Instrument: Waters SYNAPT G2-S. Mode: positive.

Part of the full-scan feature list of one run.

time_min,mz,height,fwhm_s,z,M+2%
12.06,175.132,2.9e2,38,-,-
12.06,114.074,1.7e2,36,-,-
12.06,332.325,1.1e2,37,-,-
12.11,457.269,1.6e2,23,-,-
12.11,136.021,9.2e1,23,-,-
12.11,132.004,9.1e1,22,-,-
12.12,291.111,2.2e2,59,-,-
12.12,141.088,2.2e2,24,-,-
12.12,236.169,1.8e2,20,-,-
12.12,373.122,1.8e2,25,-,-
12.12,105.045,1.6e2,65,-,-
12.12,157.080,1.6e2,23,-,-
12.12,430.388,1.4e2,23,-,-
12.18,108.056,2.2e2,34,-,-
12.18,149.095,2.2e2,55,-,-
12.18,150.102,1.4e2,17,-,-
12.24,171.100,2.3e2,71,-,-
12.24,355.286,1.3e2,37,-,-
12.26,357.147,3.2e2,33,-,-
12.26,215.127,2.7e2,36,-,-
12.26,446.882,1.9e2,44,-,-
12.26,106.004,1.2e2,19,-,-
12.26,203.105,1.1e2,27,-,-
12.34,582.859,1.6e2,61,-,-
12.34,103.075,1.3e2,72,-,-
12.40,154.100,2.8e2,17,-,-
12.40,118.065,2.3e2,32,-,-
12.40,452.830,1.7e2,19,-,-
12.42,394.873,3.8e2,17,-,-
12.42,148.087,3.6e2,44,-,-
12.42,150.066,2.3e2,55,-,-
12.42,213.112,1.9e2,20,-,-
12.42,326.379,1.7e2,21,-,-
12.42,191.092,1.3e2,28,-,-
12.47,187.126,3.1e2,23,-,-
12.47,165.088,2.3e2,27,-,-
12.47,514.871,2.1e2,32,-,-
12.50,175.093,3.5e2,19,-,-
12.50,112.896,2.9e2,55,-,-
12.50,834.237,2.5e2,20,-,-
12.50,165.114,1.5e2,32,-,-
12.52,313.074,3.6e2,23,-,-
12.52,132.062,2.6e2,59,-,-
12.52,201.073,1.8e2,41,-,-
12.52,845.700,1.7e2,47,-,-
12.52,307.151,1.6e2,27,-,-
12.52,361.146,1.5e2,19,-,-
12.52,808.726,1.2e2,18,-,-
12.52,249.221,1.2e2,20,-,-
12.58,832.230,2.4e2,43,-,-
12.58,197.102,2.3e2,19,-,-
12.58,234.893,2.2e2,13,-,-
12.58,333.066,2.0e2,27,-,-
12.58,150.101,1.2e2,14,-,-
12.59,138.086,2.4e2,19,-,-
12.59,141.085,2.4e2,38,-,-
12.59,194.117,1.4e2,42,-,-
12.59,640.816,9.3e1,8,-,-
12.65,118.040,3.3e2,33,-,-
12.65,245.102,3.1e2,30,-,-
12.65,154.097,3.0e2,30,-,-
12.65,248.869,2.8e2,42,-,-
12.65,240.231,2.7e2,19,-,-
12.65,118.087,1.9e2,23,-,-
12.65,153.066,1.8e2,20,-,-
12.65,612.180,1.6e2,31,-,-
12.65,178.109,1.2e2,33,-,-
12.68,163.097,3.4e2,49,-,-
12.68,237.183,1.7e2,16,-,-
12.68,131.929,1.4e2,33,-,-
12.68,100.510,1.3e2,15,-,-
12.71,282.221,1.9e2,64,-,-
12.71,139.914,1.8e2,23,-,-
12.71,337.103,1.5e2,18,-,-
12.71,546.820,1.5e2,24,-,-
12.71,833.580,1.5e2,40,-,-
12.71,100.076,1.4e2,47,-,-
12.71,247.166,9.4e1,19,-,-
12.72,124.051,3.5e2,18,-,-
12.72,111.081,1.4e2,19,-,-
12.72,274.874,1.3e2,26,-,-
12.72,787.587,1.3e2,18,-,-
12.80,166.084,1.8e2,30,-,-
12.80,233.078,1.7e2,68,-,-
12.80,384.842,1.4e2,23,-,-
12.80,137.057,1.2e2,19,-,-
12.80,136.021,9.2e1,19,-,-
12.84,189.052,2.3e2,36,-,-
12.84,610.184,2.0e2,46,-,-
12.84,745.588,1.1e2,19,-,-
12.90,158.096,3.2e2,45,-,-
12.90,164.082,2.9e2,33,-,-
12.90,332.331,2.3e2,55,-,-
12.90,125.091,2.0e2,55,-,-
12.90,180.113,1.7e2,30,-,-
12.90,151.097,1.2e2,11,-,-
12.94,108.056,2.4e2,38,-,-
12.96,761.568,2.9e2,11,-,-
12.96,181.108,2.6e2,38,-,-
12.96,200.092,2.4e2,11,-,-
12.96,136.063,1.2e2,40,-,-
13.02,197.103,1.6e2,20,-,-
13.02,117.102,1.3e2,28,-,-
13.03,132.056,3.6e2,54,-,-
13.03,317.120,3.3e2,29,-,-
13.03,160.074,2.7e2,104,-,-
13.03,247.131,1.6e2,29,-,-
13.03,153.089,1.3e2,13,-,-
13.03,789.586,1.0e2,27,-,-
13.05,180.096,3.2e2,15,-,-
13.05,136.089,2.8e2,18,-,-
13.05,138.102,2.7e2,9,-,-
13.05,235.168,2.6e2,104,-,-
13.05,245.078,2.0e2,18,-,-
13.05,136.075,1.9e2,13,-,-
13.05,142.083,1.3e2,29,-,-
13.13,237.184,1.5e2,30,-,-
13.18,108.068,3.2e2,37,-,-
13.18,792.763,2.8e2,16,-,-
13.18,271.151,2.2e2,23,-,-
13.18,118.041,2.1e2,29,-,-
13.18,165.090,1.3e2,40,-,-
13.18,104.072,9.3e1,21,-,-
13.26,530.845,3.1e2,16,-,-
13.26,240.232,2.5e2,30,-,-
13.26,291.109,2.0e2,49,-,-
13.26,724.778,1.6e2,31,-,-
13.26,630.787,1.2e2,21,-,-
13.46,241.883,2.8e2,15,-,-
13.59,201.956,3.3e2,54,-,-
13.59,182.985,3.1e2,40,-,-
13.59,242.889,1.4e2,24,-,-
13.65,247.891,3.8e2,53,-,-
13.72,218.866,2.7e2,20,-,-
13.72,130.008,2.5e2,51,-,-
13.72,258.886,2.2e2,27,-,-
13.72,146.978,1.5e2,28,-,-
13.72,234.861,1.5e2,23,-,-
13.78,303.883,3.7e2,40,-,-
13.78,140.971,3.4e2,27,-,-
13.78,191.941,3.1e2,30,-,-
13.78,115.978,2.8e2,34,-,-
13.78,213.921,2.7e2,23,-,-
13.78,246.863,2.2e2,40,-,-
13.78,159.970,2.1e2,37,-,-
13.78,392.814,1.7e2,33,-,-
13.78,219.138,1.6e2,37,-,-
13.78,128.951,1.3e2,40,-,-
13.86,209.938,3.5e2,53,-,-
13.86,197.908,3.0e2,19,-,-
13.86,221.117,2.5e2,22,-,-
13.86,322.891,2.5e2,24,-,-
13.86,140.093,1.5e2,62,-,-
13.92,136.463,2.4e2,42,-,-
13.92,197.900,1.8e2,29,-,-
13.92,193.949,1.6e2,35,-,-
13.92,128.986,1.6e2,39,-,-
13.92,166.959,1.5e2,34,-,-
13.92,234.944,1.3e2,27,-,-
13.96,275.888,3.3e2,39,-,-
13.96,131.974,2.1e2,11,-,-
13.96,126.077,1.7e2,23,-,-
13.96,276.885,1.4e2,33,-,-
13.96,114.092,1.3e2,44,-,-
13.97,177.966,2.8e2,43,-,-
13.97,157.961,1.8e2,27,-,-
13.97,237.943,1.7e2,24,-,-
13.97,255.941,1.6e2,24,-,-
13.97,269.909,1.4e2,25,-,-
13.97,158.097,1.3e2,21,-,-
14.03,102.013,2.9e2,53,-,-
14.03,156.965,2.3e2,29,-,-
14.03,201.887,2.0e2,56,-,-
14.03,132.046,1.5e2,9,-,-
14.09,110.060,2.8e2,33,-,-
14.09,307.861,2.8e2,29,-,-
14.09,143.967,2.7e2,32,-,-
14.09,197.910,2.1e2,30,-,-
14.09,154.988,1.9e2,37,-,-
14.09,138.971,1.6e2,10,-,-
14.09,224.908,1.0e2,30,-,-
14.09,222.119,9.8e1,18,-,-
14.11,140.963,1.6e2,20,-,-
14.11,129.935,1.0e2,25,-,-
14.13,191.935,1.3e2,14,-,-
14.13,171.981,1.1e2,32,-,-
14.20,182.058,3.7e2,22,-,-
14.20,118.065,3.0e2,34,-,-
14.20,192.924,2.9e2,30,-,-
14.20,130.049,1.5e2,30,-,-
14.20,110.976,1.1e2,16,-,-
14.26,389.813,3.4e2,28,-,-
14.26,226.153,2.4e2,17,-,-
14.26,136.931,2.2e2,21,-,-
14.26,141.066,9.5e1,25,-,-
14.26,184.962,8.4e1,22,-,-
14.29,193.931,1.4e2,16,-,-
14.29,138.962,1.1e2,20,-,-
14.29,120.044,1.0e2,29,-,-
14.36,232.985,2.4e2,28,-,-
14.38,235.170,2.8e2,29,-,-
14.38,273.888,1.8e2,34,-,-
14.38,209.151,1.8e2,29,-,-
14.38,287.920,1.1e2,25,-,-
14.39,187.126,3.1e2,51,-,-
14.39,309.934,1.3e2,22,-,-
14.47,138.990,3.5e2,14,-,-
14.47,182.962,2.2e2,11,-,-
14.47,349.038,1.5e2,13,-,-
14.47,275.892,1.0e2,11,-,-
14.50,309.081,1.4e2,45,-,-
14.52,140.986,1.4e2,24,-,-
14.52,285.881,1.1e2,15,-,-
14.54,194.115,1.8e2,20,-,-
14.54,123.044,1.6e2,21,-,-
14.54,128.107,1.4e2,20,-,-
14.54,197.117,9.5e1,23,-,-
14.54,160.097,8.6e1,14,-,-
14.59,248.960,1.5e2,52,-,-
14.59,121.029,1.4e2,40,-,-
14.59,177.054,1.4e2,15,-,-
14.59,181.086,1.0e2,24,-,-
14.63,357.841,1.1e2,18,-,-
14.63,148.024,9.7e1,15,-,-
14.65,219.137,2.4e2,20,-,-
14.65,114.964,1.6e2,10,-,-
14.65,296.904,1.3e2,18,-,-
14.65,111.082,1.1e2,18,-,-
14.70,116.977,3.3e2,15,-,-
14.70,247.127,1.0e2,20,-,-
14.70,100.075,9.7e1,14,-,-
14.70,124.087,8.1e1,15,-,-
14.73,125.072,1.7e2,9,-,-
14.73,105.070,1.2e2,14,-,-
14.78,193.917,3.1e2,18,-,-
14.78,189.048,2.2e2,9,-,-
14.78,250.955,2.1e2,14,-,-
14.78,153.053,1.1e2,18,-,-
14.78,141.066,7.7e1,20,-,-
14.80,143.997,1.0e2,9,-,-
